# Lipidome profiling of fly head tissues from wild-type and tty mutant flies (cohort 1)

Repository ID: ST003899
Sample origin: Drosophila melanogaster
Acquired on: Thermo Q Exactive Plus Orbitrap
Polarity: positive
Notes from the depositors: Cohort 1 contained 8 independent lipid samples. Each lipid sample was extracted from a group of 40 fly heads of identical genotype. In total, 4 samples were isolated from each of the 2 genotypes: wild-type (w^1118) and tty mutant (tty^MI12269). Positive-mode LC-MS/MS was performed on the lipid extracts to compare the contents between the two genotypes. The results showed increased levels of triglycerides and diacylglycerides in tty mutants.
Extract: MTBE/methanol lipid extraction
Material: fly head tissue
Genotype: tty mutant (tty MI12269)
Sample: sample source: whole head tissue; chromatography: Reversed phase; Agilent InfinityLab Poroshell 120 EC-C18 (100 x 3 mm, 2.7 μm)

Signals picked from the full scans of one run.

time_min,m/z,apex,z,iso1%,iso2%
15.43,838.749,2.5e5,-,-,-
15.43,876.765,2.1e5,1,61,-
15.43,755.617,1.9e5,1,49,-
15.43,817.711,1.4e5,-,-,-
15.43,742.656,1.2e5,-,-,-
15.43,834.238,8.1e4,-,-,-
15.44,811.748,2.0e5,-,-,-
15.44,494.530,1.2e5,-,-,-
15.44,712.048,9.7e4,-,-,-
15.45,799.749,4.7e5,-,-,-
15.46,495.408,1.4e5,-,-,-
15.46,495.416,9.2e4,-,-,-
15.47,865.769,3.2e5,-,-,-
15.47,826.768,1.3e5,-,-,-
15.47,713.251,1.2e5,-,-,-
15.48,872.771,5.7e5,-,-,-
15.48,858.754,4.0e5,1,54,-
15.48,842.709,3.6e5,-,-,-
15.48,891.784,2.7e5,-,-,-
15.49,472.436,3.2e5,1,29,-
15.49,779.686,3.5e5,-,-,-
15.50,469.416,1.9e5,-,-,-
15.50,611.184,1.0e5,-,-,-
15.51,864.765,4.1e5,-,-,-
15.53,759.574,1.8e5,-,-,-
15.53,536.958,8.0e4,-,-,-
15.54,868.723,6.7e5,1,67,-
15.54,729.672,6.6e5,-,-,-
15.54,895.743,3.2e5,-,-,-
15.54,506.421,2.1e5,-,-,-
15.54,377.320,1.9e5,-,-,-
15.54,739.300,1.6e5,-,-,-
15.54,898.786,1.5e5,-,-,-
15.54,464.293,1.2e5,-,-,-
15.54,521.422,1.1e5,-,-,-
15.55,843.711,3.4e5,-,-,-
15.55,768.670,1.7e5,-,-,-
15.55,794.686,1.4e5,-,-,-
15.55,1163.727,1.0e5,-,-,-
15.55,721.634,1.8e5,-,-,-
